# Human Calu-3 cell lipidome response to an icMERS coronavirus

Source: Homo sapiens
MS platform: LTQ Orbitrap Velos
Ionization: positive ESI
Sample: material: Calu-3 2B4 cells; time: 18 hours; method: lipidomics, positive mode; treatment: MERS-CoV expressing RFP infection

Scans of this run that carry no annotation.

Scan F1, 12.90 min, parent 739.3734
big peaks [above 30% of base peak]: 545.3276, 721.5810
mid-size peaks [5-30%]: 253.0940, 356.2997, 442.2267, 451.2699, 455.2571, 479.3533, 483.2756, 487.4111, 489.4351, 509.3567, 531.2754, 532.3531, 563.4026, 611.5251, 641.5159, 645.0231, 654.2547, 654.8559, 665.5980, 679.7599, 681.3635, 693.7930, 694.9572, 695.9813, 696.8591, 703.4835, 710.1777, 718.5594, 722.5142, 731.5466
small peaks [below 5%]: 333.1143, 488.3171, 647.4901, 713.3841

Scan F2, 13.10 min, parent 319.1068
big peaks [above 30% of base peak]: 263.0460, 319.1083

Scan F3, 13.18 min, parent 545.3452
big peaks [above 30% of base peak]: 527.4457
mid-size peaks [5-30%]: 121.0175, 170.0406, 195.1000, 197.1274, 253.1903, 261.1016, 263.1512, 285.2813, 288.3406, 291.2235, 293.2868, 294.2331, 309.2300, 315.9318, 320.3611, 321.2734, 346.2995, 374.2834, 375.3824, 379.3880, 405.4734, 409.1989, 421.2668, 431.4365, 461.3667, 469.3140, 483.2725, 484.3859, 485.4791, 486.2978, 487.4617, 489.3131, 507.4821, 528.5548
small peaks [below 5%]: 200.1647

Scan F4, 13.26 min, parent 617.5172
big peaks [above 30% of base peak]: 320.2515, 532.3392, 559.4616
mid-size peaks [5-30%]: 487.3357, 505.5715, 533.2762, 545.3560, 558.6362, 599.5617, 600.4695, 608.8668
small peaks [below 5%]: 334.2372, 411.3027, 431.4388, 477.4416, 529.6377, 549.2087, 557.5568, 560.4280, 581.7534

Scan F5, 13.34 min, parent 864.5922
big peaks [above 30% of base peak]: 531.3256, 567.4139, 679.6782, 763.3289, 806.6561
mid-size peaks [5-30%]: 320.2774, 412.2939, 429.4245, 484.9182, 488.8949, 509.5048, 510.4967, 532.4355, 547.5807, 551.3586, 577.7552, 580.3024, 582.4296, 591.5743, 653.6689, 665.4650, 718.2108, 731.1057, 763.9302, 765.9446, 777.6312, 779.3656, 794.3734, 804.7852, 805.6935, 808.3048, 831.0474, 843.4267, 846.4229, 847.4457, 848.4256

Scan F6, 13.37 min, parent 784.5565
big peaks [above 30% of base peak]: 280.2770, 296.2305, 297.2247, 298.2261, 766.6459, 767.5166
mid-size peaks [5-30%]: 208.0407, 245.2180, 263.1574, 279.2280, 431.2731, 487.3559, 488.4496, 489.2789, 531.3658, 577.6506, 585.3489, 599.6282, 672.7438, 686.5220, 697.5612, 700.3884, 724.5676, 725.4854, 727.4261, 728.1949, 748.8560, 749.5836
small peaks [below 5%]: 184.1647, 299.2354, 426.2839, 447.4246, 505.2845, 532.3533, 656.6307, 685.8065

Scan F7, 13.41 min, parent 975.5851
big peaks [above 30% of base peak]: 375.1867, 376.1674, 431.2528, 432.2612, 487.3159, 488.3116, 489.3287
mid-size peaks [5-30%]: 263.1178, 319.1368, 320.1818, 377.1972, 433.2294
small peaks [below 5%]: 264.0257

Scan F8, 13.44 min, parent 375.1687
big peaks [above 30% of base peak]: 263.0459, 319.1082, 375.1707

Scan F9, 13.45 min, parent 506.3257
big peaks [above 30% of base peak]: 376.1739, 377.1765, 433.2391, 489.3018
mid-size peaks [5-30%]: 320.1117, 375.1707, 432.2368
small peaks [below 5%]: 321.1166

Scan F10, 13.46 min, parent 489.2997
big peaks [above 30% of base peak]: 320.1112, 321.1138, 376.1739, 377.1765
mid-size peaks [5-30%]: 264.0492, 319.1078, 335.2556, 375.1712, 377.2516
small peaks [below 5%]: 265.0520, 433.2429

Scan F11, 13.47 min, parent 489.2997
big peaks [above 30% of base peak]: 432.3327, 433.2267
mid-size peaks [5-30%]: 376.1570, 377.1745
small peaks [below 5%]: 431.3388

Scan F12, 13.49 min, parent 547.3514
big peaks [above 30% of base peak]: 487.2303
mid-size peaks [5-30%]: 488.3540, 529.3576, 538.5482
small peaks [below 5%]: 530.4139

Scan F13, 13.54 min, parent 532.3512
big peaks [above 30% of base peak]: 375.1702, 376.1740, 432.2360, 488.2983
mid-size peaks [5-30%]: 195.0025, 431.2329
small peaks [below 5%]: 339.2874, 487.2858

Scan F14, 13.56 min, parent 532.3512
big peaks [above 30% of base peak]: 488.3391
mid-size peaks [5-30%]: 431.2871, 432.2525, 487.5196
small peaks [below 5%]: 516.3756

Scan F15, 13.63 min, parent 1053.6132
big peaks [above 30% of base peak]: 509.2595, 531.3796, 567.2798, 995.5542, 997.5583
mid-size peaks [5-30%]: 341.1193, 355.0063, 510.0208, 529.2508, 544.5406, 545.4172, 551.2858, 566.2060, 568.2526, 584.3062, 585.2932, 673.6462, 689.3447, 713.6928, 738.7088, 746.3881, 756.0632, 783.5078, 810.1804, 830.5394, 873.3226, 913.4628, 965.5480, 993.5062, 998.6879, 1006.9338, 1010.5826, 1011.3984, 1035.5596, 1036.7852
small peaks [below 5%]: 855.9082

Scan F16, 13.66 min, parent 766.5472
big peaks [above 30% of base peak]: 375.1704, 431.2325
mid-size peaks [5-30%]: 319.1081
small peaks [below 5%]: 487.2955

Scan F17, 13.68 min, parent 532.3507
big peaks [above 30% of base peak]: 375.1707, 431.2327, 487.2955
mid-size peaks [5-30%]: 532.3495
small peaks [below 5%]: 319.1075

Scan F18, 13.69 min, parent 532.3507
big peaks [above 30% of base peak]: 487.3335
mid-size peaks [5-30%]: 431.2979

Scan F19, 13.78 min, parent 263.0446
big peaks [above 30% of base peak]: 245.2042
mid-size peaks [5-30%]: 95.0559, 109.0214, 120.9973, 122.9743, 135.0211, 137.0201, 149.0526, 151.0597, 163.0666, 165.0458, 175.0767
small peaks [below 5%]: 80.9966, 132.9612, 147.0755, 161.0229, 179.0686, 189.0727

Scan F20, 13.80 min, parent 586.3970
big peaks [above 30% of base peak]: 487.3840, 526.3243, 568.5426, 569.3879
mid-size peaks [5-30%]: 195.0595, 371.3559, 387.2062, 392.3042, 431.2555, 500.3388, 525.4991, 528.1837, 530.2872, 540.5350, 545.2879, 570.5157, 571.5015, 577.4826
small peaks [below 5%]: 281.2131, 309.1984, 354.4261, 391.4257, 412.3688, 428.3836, 475.1846, 486.3900, 488.0803, 512.3345, 527.2297, 531.1459, 538.2749, 544.1619, 551.4871, 559.0654, 563.2316

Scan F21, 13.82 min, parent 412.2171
big peaks [above 30% of base peak]: 355.1486, 356.1565, 412.2188
mid-size peaks [5-30%]: 313.1510
small peaks [below 5%]: 257.0887, 369.2135

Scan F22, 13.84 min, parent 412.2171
big peaks [above 30% of base peak]: 355.2098, 356.2026
mid-size peaks [5-30%]: 313.2129, 369.2444
small peaks [below 5%]: 357.1269

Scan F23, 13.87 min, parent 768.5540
big peaks [above 30% of base peak]: 375.1702, 376.1737, 377.1761, 431.2322, 432.2356, 433.2389
mid-size peaks [5-30%]: 487.2970, 488.2981, 489.3012
small peaks [below 5%]: 319.1070, 670.4687

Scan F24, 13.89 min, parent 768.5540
big peaks [above 30% of base peak]: 487.3456, 488.3453, 489.3282
mid-size peaks [5-30%]: 376.1926, 431.2984, 432.2859, 433.2747
small peaks [below 5%]: 280.2033, 281.2233, 375.1991, 377.1797

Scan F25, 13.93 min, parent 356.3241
big peaks [above 30% of base peak]: 284.2529, 313.2025, 338.3564, 339.3056
mid-size peaks [5-30%]: 175.1176, 233.1626, 234.1708, 268.1865, 269.1539, 271.2359, 299.1450, 300.1903, 302.2763, 303.1979, 314.2292, 318.2674, 321.2981
small peaks [below 5%]: 123.0930, 150.1581, 168.0270, 211.0764, 258.3041, 264.2719, 283.2176, 296.2466, 297.3474, 316.2758, 326.1863, 329.3028

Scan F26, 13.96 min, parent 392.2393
big peaks [above 30% of base peak]: 306.1797, 307.1833, 308.1856
mid-size peaks [5-30%]: 223.1259, 392.2439
small peaks [below 5%]: 222.1232

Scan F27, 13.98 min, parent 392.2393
big peaks [above 30% of base peak]: 306.2588, 307.2107, 308.1861
mid-size peaks [5-30%]: 309.1756, 374.2806
small peaks [below 5%]: 289.1976, 290.2099, 363.3017

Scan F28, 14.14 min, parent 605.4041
big peaks [above 30% of base peak]: 547.3930
mid-size peaks [5-30%]: 265.2297, 267.2584, 509.2827, 531.5634, 546.4546, 587.4044
small peaks [below 5%]: 544.8101, 545.5992

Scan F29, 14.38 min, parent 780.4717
big peaks [above 30% of base peak]: 390.3439, 696.2335, 721.7089, 723.4639, 737.9951, 763.5236, 764.6500
mid-size peaks [5-30%]: 210.0638, 228.1016, 371.3126, 395.1212, 457.3393, 493.4601, 527.0851, 561.5248, 596.4089, 627.5436, 636.3599, 640.4147, 644.5985, 655.0469, 683.6911, 693.4165, 697.3184, 709.4886, 719.3612, 720.3568, 721.0444, 722.6691, 724.5522, 739.4507, 740.1618, 743.3285, 745.8499, 752.3611, 765.4437

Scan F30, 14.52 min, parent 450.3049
big peaks [above 30% of base peak]: 392.2762
mid-size peaks [5-30%]: 365.0529, 386.9670, 390.2268, 391.3040, 394.1950, 395.2166, 406.3709, 432.3388, 433.3375
small peaks [below 5%]: 311.3098, 366.2142, 370.3726, 404.3165, 415.2364, 431.4712, 441.0153

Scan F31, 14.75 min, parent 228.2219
big peaks [above 30% of base peak]: 193.1767, 211.2197
mid-size peaks [5-30%]: 191.1478, 192.2043, 210.1949

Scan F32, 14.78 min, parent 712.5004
big peaks [above 30% of base peak]: 375.1704
mid-size peaks [5-30%]: 319.1080, 431.2325
small peaks [below 5%]: 263.0456

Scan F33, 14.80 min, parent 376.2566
big peaks [above 30% of base peak]: 376.2574
mid-size peaks [5-30%]: 263.0457, 264.0489, 319.1079, 320.1112
small peaks [below 5%]: 293.1848, 302.1851, 358.2473

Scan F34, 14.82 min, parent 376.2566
big peaks [above 30% of base peak]: 320.0841, 376.2514
mid-size peaks [5-30%]: 293.0981, 319.0974, 358.2040
small peaks [below 5%]: 264.0053, 302.1660, 321.0652, 359.2894

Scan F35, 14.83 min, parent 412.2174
big peaks [above 30% of base peak]: 355.1487, 356.1566, 412.2188
mid-size peaks [5-30%]: 313.1512
small peaks [below 5%]: 257.0887, 369.2132

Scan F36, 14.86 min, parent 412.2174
big peaks [above 30% of base peak]: 355.2267, 356.2045
mid-size peaks [5-30%]: 313.1958, 369.2639

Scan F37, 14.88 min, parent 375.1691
big peaks [above 30% of base peak]: 319.1082, 375.1707
mid-size peaks [5-30%]: 263.0459

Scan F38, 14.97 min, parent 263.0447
big peaks [above 30% of base peak]: 245.1949
mid-size peaks [5-30%]: 95.0460, 123.0260, 135.1008, 149.0428, 151.1333, 161.1341, 163.1609, 165.1104, 179.1325, 189.0788, 205.1471, 217.2029, 244.1747
small peaks [below 5%]: 81.0772, 109.0877, 121.0752, 133.0746, 137.1112, 147.0529, 175.2077, 176.9790, 203.1797, 207.1754, 226.2246, 227.2299

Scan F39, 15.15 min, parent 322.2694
big peaks [above 30% of base peak]: 322.2693
mid-size peaks [5-30%]: 321.2330, 321.2622
small peaks [below 5%]: 322.1364, 322.1725, 322.1898, 322.3304, 322.3461, 322.3646, 322.3816, 322.3995

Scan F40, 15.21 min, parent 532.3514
big peaks [above 30% of base peak]: 487.2538
mid-size peaks [5-30%]: 431.2180
small peaks [below 5%]: 515.3735
